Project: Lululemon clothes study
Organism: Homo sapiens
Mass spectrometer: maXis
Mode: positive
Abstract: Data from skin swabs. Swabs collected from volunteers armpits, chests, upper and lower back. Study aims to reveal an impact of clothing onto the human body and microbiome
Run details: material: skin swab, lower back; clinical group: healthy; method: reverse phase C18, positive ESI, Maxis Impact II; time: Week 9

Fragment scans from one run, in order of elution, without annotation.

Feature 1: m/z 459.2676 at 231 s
Peak m/z | Rel. Int.
---: | ---:
135.080 | 29
154.118 | 29
237.115 | 30
245.138 | 29
246.170 | 29
275.123 | 23
416.265 | 51
417.265 | 24
441.207 | 25
459.266 | 100

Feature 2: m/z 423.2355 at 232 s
Peak m/z | Rel. Int.
---: | ---:
124.079 | 42
193.151 | 47
223.114 | 40
243.113 | 41
295.203 | 40
387.198 | 88
421.184 | 42
421.219 | 67
421.263 | 60
423.240 | 100

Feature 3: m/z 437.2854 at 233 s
Peak m/z | Rel. Int.
---: | ---:
109.101 | 32
163.111 | 29
196.986 | 28
261.172 | 27
355.210 | 29
392.204 | 27
401.238 | 27
435.240 | 100
435.266 | 76
437.287 | 88

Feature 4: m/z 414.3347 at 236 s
Peak m/z | Rel. Int.
---: | ---:
83.053 | 2
161.095 | 2
167.069 | 2
191.106 | 2
211.097 | 2
379.211 | 2
379.247 | 2
396.267 | 2
404.149 | 2
414.336 | 100

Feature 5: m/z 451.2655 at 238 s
Peak m/z | Rel. Int.
---: | ---:
157.126 | 8
249.142 | 10
273.181 | 11
291.164 | 8
293.174 | 11
309.159 | 9
353.277 | 10
433.259 | 8
449.249 | 24
451.265 | 100

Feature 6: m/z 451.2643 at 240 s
Peak m/z | Rel. Int.
---: | ---:
214.148 | 8
268.136 | 8
307.147 | 8
333.161 | 9
377.216 | 12
431.215 | 10
431.243 | 13
433.260 | 9
449.255 | 31
451.267 | 100

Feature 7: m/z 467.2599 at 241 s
Peak m/z | Rel. Int.
---: | ---:
121.052 | 60
167.073 | 67
225.112 | 75
249.147 | 70
317.040 | 57
348.187 | 57
367.226 | 58
429.340 | 57
441.210 | 67
465.252 | 100

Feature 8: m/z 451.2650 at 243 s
Peak m/z | Rel. Int.
---: | ---:
123.090 | 11
209.078 | 19
227.131 | 13
228.128 | 11
335.183 | 34
433.274 | 14
449.210 | 21
449.224 | 23
449.255 | 27
451.267 | 100

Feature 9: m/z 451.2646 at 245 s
Peak m/z | Rel. Int.
---: | ---:
111.080 | 8
167.072 | 10
251.125 | 11
308.171 | 8
309.140 | 9
335.185 | 29
336.188 | 8
433.266 | 9
449.259 | 36
451.266 | 100

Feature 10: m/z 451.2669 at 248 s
Peak m/z | Rel. Int.
---: | ---:
155.071 | 14
160.108 | 10
163.122 | 9
227.131 | 9
281.131 | 9
349.160 | 10
433.263 | 10
449.218 | 13
449.251 | 44
451.264 | 100

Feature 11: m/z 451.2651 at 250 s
Peak m/z | Rel. Int.
---: | ---:
152.104 | 11
164.947 | 11
175.073 | 13
191.121 | 11
309.166 | 17
335.178 | 12
354.085 | 12
401.267 | 11
449.252 | 57
451.263 | 100

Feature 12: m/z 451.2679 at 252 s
Peak m/z | Rel. Int.
---: | ---:
127.114 | 13
167.079 | 15
188.149 | 12
197.044 | 14
293.174 | 17
349.201 | 14
375.220 | 14
433.254 | 13
449.254 | 40
451.268 | 100

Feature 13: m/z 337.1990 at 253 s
Peak m/z | Rel. Int.
---: | ---:
138.054 | 20
143.107 | 20
224.103 | 21
254.112 | 25
301.192 | 26
318.136 | 20
321.081 | 21
330.136 | 25
335.185 | 29
337.198 | 100

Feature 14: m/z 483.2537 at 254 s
Peak m/z | Rel. Int.
---: | ---:
163.113 | 21
165.124 | 21
187.148 | 24
267.121 | 21
307.147 | 20
331.150 | 20
463.310 | 30
465.285 | 23
469.241 | 25
483.261 | 100

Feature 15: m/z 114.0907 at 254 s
Peak m/z | Rel. Int.
---: | ---:
113.829 | 18
114.092 | 100
114.136 | 22

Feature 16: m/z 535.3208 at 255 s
Peak m/z | Rel. Int.
---: | ---:
104.107 | 16
153.101 | 18
205.090 | 17
299.166 | 20
435.299 | 19
519.333 | 20
528.266 | 17
533.288 | 28
533.300 | 20
535.324 | 100

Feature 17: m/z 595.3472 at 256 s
Peak m/z | Rel. Int.
---: | ---:
95.048 | 30
171.065 | 28
179.107 | 27
183.108 | 30
243.055 | 28
299.193 | 27
336.243 | 28
377.206 | 39
593.331 | 38
595.344 | 100

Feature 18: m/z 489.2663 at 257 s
Peak m/z | Rel. Int.
---: | ---:
153.084 | 23
171.104 | 24
199.132 | 27
227.129 | 80
245.140 | 100
261.048 | 29
273.115 | 27
301.170 | 27
393.231 | 30
471.259 | 62

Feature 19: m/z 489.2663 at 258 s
Peak m/z | Rel. Int.
---: | ---:
95.082 | 54
245.142 | 82
246.732 | 54
261.113 | 54
301.165 | 65
346.210 | 75
415.259 | 64
435.281 | 54
471.267 | 54
472.256 | 100

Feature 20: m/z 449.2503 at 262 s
Peak m/z | Rel. Int.
---: | ---:
184.072 | 26
245.133 | 28
249.089 | 33
291.156 | 24
384.070 | 23
415.233 | 51
416.234 | 38
433.229 | 23
447.238 | 37
449.252 | 100

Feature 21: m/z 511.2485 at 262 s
Peak m/z | Rel. Int.
---: | ---:
93.068 | 17
206.137 | 23
213.132 | 17
225.114 | 23
312.147 | 16
405.655 | 17
461.290 | 22
495.307 | 20
509.264 | 23
511.251 | 100

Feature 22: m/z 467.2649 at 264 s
Peak m/z | Rel. Int.
---: | ---:
123.042 | 24
151.045 | 22
175.110 | 18
179.111 | 18
253.116 | 26
284.114 | 20
291.156 | 22
465.263 | 38
465.335 | 21
467.263 | 100

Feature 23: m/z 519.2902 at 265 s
Peak m/z | Rel. Int.
---: | ---:
175.157 | 17
215.035 | 19
219.143 | 19
315.697 | 21
373.228 | 26
447.296 | 27
501.330 | 24
517.289 | 35
517.308 | 26
519.294 | 100

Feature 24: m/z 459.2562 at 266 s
Peak m/z | Rel. Int.
---: | ---:
125.097 | 33
141.094 | 27
179.154 | 27
211.134 | 39
227.131 | 36
245.153 | 34
251.105 | 33
254.131 | 31
356.310 | 100
442.336 | 27

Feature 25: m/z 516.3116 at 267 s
Peak m/z | Rel. Int.
---: | ---:
229.093 | 78
237.041 | 69
239.164 | 69
244.120 | 73
263.127 | 69
275.205 | 71
461.287 | 100
489.242 | 73
497.289 | 78
499.260 | 86

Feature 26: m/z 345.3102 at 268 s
Peak m/z | Rel. Int.
---: | ---:
127.074 | 18
137.059 | 21
173.115 | 22
183.175 | 28
218.112 | 17
240.232 | 100
241.234 | 27
325.147 | 18
329.167 | 18
345.312 | 91

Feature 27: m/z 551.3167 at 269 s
Peak m/z | Rel. Int.
---: | ---:
97.066 | 36
107.084 | 47
151.126 | 46
251.126 | 39
307.112 | 43
548.293 | 42
549.261 | 70
549.304 | 83
549.363 | 50
551.314 | 100

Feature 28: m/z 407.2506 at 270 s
Peak m/z | Rel. Int.
---: | ---:
81.069 | 20
107.087 | 22
129.056 | 27
139.051 | 42
163.114 | 24
276.013 | 25
329.182 | 28
387.220 | 22
405.233 | 39
407.253 | 100

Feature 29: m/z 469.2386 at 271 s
Peak m/z | Rel. Int.
---: | ---:
128.082 | 15
152.102 | 13
167.108 | 14
219.146 | 15
281.138 | 20
435.247 | 18
439.230 | 12
466.296 | 12
467.261 | 26
469.242 | 100

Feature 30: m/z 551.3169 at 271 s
Peak m/z | Rel. Int.
---: | ---:
155.111 | 33
335.177 | 40
337.105 | 44
435.249 | 44
532.228 | 35
535.326 | 42
548.293 | 35
549.303 | 90
549.380 | 63
551.315 | 100

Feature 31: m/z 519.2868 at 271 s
Peak m/z | Rel. Int.
---: | ---:
192.133 | 38
200.106 | 40
222.157 | 37
227.127 | 39
296.183 | 40
336.200 | 37
483.299 | 46
517.279 | 88
517.312 | 45
519.293 | 100

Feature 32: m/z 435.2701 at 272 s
Peak m/z | Rel. Int.
---: | ---:
99.081 | 12
191.072 | 7
223.087 | 8
281.091 | 8
292.711 | 8
382.231 | 9
411.137 | 8
433.236 | 15
433.246 | 13
435.273 | 100

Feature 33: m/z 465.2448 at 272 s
Peak m/z | Rel. Int.
---: | ---:
99.047 | 42
107.089 | 46
111.042 | 45
134.073 | 50
204.087 | 52
227.129 | 65
245.136 | 95
249.108 | 77
463.236 | 100
463.262 | 69

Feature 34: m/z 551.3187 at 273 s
Peak m/z | Rel. Int.
---: | ---:
265.189 | 26
384.212 | 26
393.685 | 25
411.244 | 42
533.303 | 28
535.314 | 26
549.255 | 25
549.308 | 69
549.347 | 73
551.322 | 100

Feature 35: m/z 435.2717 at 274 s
Peak m/z | Rel. Int.
---: | ---:
128.077 | 17
183.103 | 18
229.148 | 28
247.092 | 17
319.182 | 20
374.203 | 27
399.221 | 21
433.220 | 18
433.261 | 44
435.272 | 100

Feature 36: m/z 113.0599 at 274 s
Peak m/z | Rel. Int.
---: | ---:
112.076 | 11
113.041 | 16
113.061 | 100

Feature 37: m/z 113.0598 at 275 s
Peak m/z | Rel. Int.
---: | ---:
113.034 | 7
113.061 | 100

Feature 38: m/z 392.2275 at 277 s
Peak m/z | Rel. Int.
---: | ---:
113.060 | 100
114.062 | 12
171.116 | 4
199.102 | 3
230.059 | 3
245.142 | 3
319.170 | 3
354.344 | 3
375.194 | 4
392.228 | 16

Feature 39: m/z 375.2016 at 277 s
Peak m/z | Rel. Int.
---: | ---:
111.084 | 14
113.059 | 100
114.061 | 34
183.105 | 14
240.232 | 42
270.246 | 62
271.243 | 16
357.237 | 18
363.163 | 17
373.229 | 16

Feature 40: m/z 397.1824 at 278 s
Peak m/z | Rel. Int.
---: | ---:
99.044 | 9
110.068 | 9
155.108 | 10
163.108 | 12
165.093 | 9
209.127 | 9
295.145 | 9
311.132 | 9
362.674 | 10
397.184 | 100

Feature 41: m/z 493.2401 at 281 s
Peak m/z | Rel. Int.
---: | ---:
191.009 | 21
249.113 | 38
252.174 | 22
257.119 | 23
277.146 | 29
283.163 | 24
291.197 | 25
470.772 | 23
491.263 | 47
493.242 | 100

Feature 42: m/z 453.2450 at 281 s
Peak m/z | Rel. Int.
---: | ---:
102.063 | 29
153.099 | 33
177.069 | 33
208.119 | 27
219.133 | 38
245.129 | 33
277.179 | 31
391.256 | 30
451.267 | 48
453.248 | 100

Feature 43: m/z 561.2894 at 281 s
Peak m/z | Rel. Int.
---: | ---:
109.060 | 47
213.115 | 92
227.132 | 90
245.136 | 52
369.186 | 45
373.190 | 46
387.202 | 64
525.274 | 85
543.284 | 100
559.312 | 66

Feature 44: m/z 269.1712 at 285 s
Peak m/z | Rel. Int.
---: | ---:
84.080 | 22
97.097 | 22
141.097 | 21
171.114 | 22
223.134 | 27
224.136 | 38
238.085 | 21
250.157 | 29
251.196 | 32
269.171 | 100

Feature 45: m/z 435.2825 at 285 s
Peak m/z | Rel. Int.
---: | ---:
127.110 | 16
135.048 | 10
153.089 | 10
190.178 | 10
247.146 | 10
277.182 | 10
318.154 | 10
415.228 | 12
433.254 | 55
435.283 | 100

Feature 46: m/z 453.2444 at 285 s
Peak m/z | Rel. Int.
---: | ---:
159.115 | 38
241.158 | 21
247.142 | 22
266.163 | 27
315.117 | 23
348.097 | 22
359.212 | 23
451.225 | 22
451.274 | 72
453.246 | 100

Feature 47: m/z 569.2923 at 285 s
Peak m/z | Rel. Int.
---: | ---:
133.109 | 15
351.173 | 13
409.193 | 14
423.199 | 19
479.295 | 15
514.239 | 13
540.761 | 13
566.374 | 12
567.354 | 18
569.295 | 100

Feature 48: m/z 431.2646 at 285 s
Peak m/z | Rel. Int.
---: | ---:
82.074 | 56
113.094 | 53
129.057 | 58
185.129 | 54
199.112 | 57
220.146 | 53
244.149 | 56
395.279 | 64
413.253 | 100
415.230 | 53

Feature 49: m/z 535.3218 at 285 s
Peak m/z | Rel. Int.
---: | ---:
104.093 | 32
184.070 | 34
240.097 | 26
497.286 | 29
517.305 | 31
518.326 | 30
519.318 | 32
533.267 | 41
533.305 | 53
535.319 | 100

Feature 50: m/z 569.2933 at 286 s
Peak m/z | Rel. Int.
---: | ---:
87.005 | 12
125.097 | 16
227.125 | 16
251.129 | 13
381.192 | 26
409.219 | 16
553.290 | 12
567.315 | 19
567.354 | 13
569.292 | 100

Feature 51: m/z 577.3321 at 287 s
Peak m/z | Rel. Int.
---: | ---:
178.066 | 34
209.078 | 43
262.130 | 33
325.144 | 37
421.257 | 50
447.216 | 33
463.263 | 70
559.316 | 56
575.314 | 79
577.334 | 100

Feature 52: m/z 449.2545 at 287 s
Peak m/z | Rel. Int.
---: | ---:
123.045 | 32
163.111 | 18
173.157 | 17
239.060 | 20
290.130 | 17
401.176 | 18
432.268 | 19
438.282 | 19
447.235 | 24
449.255 | 100

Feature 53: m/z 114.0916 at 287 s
Peak m/z | Rel. Int.
---: | ---:
113.961 | 16
114.092 | 100
114.168 | 12

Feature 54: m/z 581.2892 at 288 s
Peak m/z | Rel. Int.
---: | ---:
123.039 | 27
249.109 | 27
251.115 | 27
375.205 | 32
393.191 | 30
530.198 | 25
578.778 | 25
579.304 | 41
579.352 | 65
581.292 | 100

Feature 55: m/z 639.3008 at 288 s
Peak m/z | Rel. Int.
---: | ---:
117.054 | 33
125.099 | 38
280.260 | 55
316.286 | 99
435.227 | 57
436.282 | 36
493.781 | 34
619.370 | 41
637.350 | 52
637.382 | 100

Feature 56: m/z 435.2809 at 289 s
Peak m/z | Rel. Int.
---: | ---:
93.070 | 8
139.052 | 14
151.119 | 9
194.065 | 9
240.096 | 8
389.193 | 8
405.741 | 9
417.279 | 13
433.263 | 10
435.286 | 100

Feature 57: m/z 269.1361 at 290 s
Peak m/z | Rel. Int.
---: | ---:
94.074 | 11
133.065 | 20
205.189 | 15
217.184 | 15
219.087 | 12
222.107 | 21
223.129 | 20
223.168 | 23
251.084 | 19
269.137 | 100

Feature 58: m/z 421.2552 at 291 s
Peak m/z | Rel. Int.
---: | ---:
99.044 | 26
109.105 | 23
125.090 | 21
174.115 | 26
183.100 | 20
307.091 | 20
401.248 | 25
405.204 | 20
419.245 | 49
421.256 | 100

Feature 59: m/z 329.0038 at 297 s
Peak m/z | Rel. Int.
---: | ---:
95.085 | 17
98.986 | 100
133.102 | 19
157.091 | 20
174.993 | 23
250.999 | 18
252.006 | 17
252.996 | 33
327.227 | 18
329.006 | 18

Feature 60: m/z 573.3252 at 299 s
Peak m/z | Rel. Int.
---: | ---:
125.099 | 69
227.128 | 74
369.229 | 53
385.221 | 98
387.233 | 66
413.219 | 61
555.324 | 64
556.327 | 100
571.288 | 43
573.333 | 61
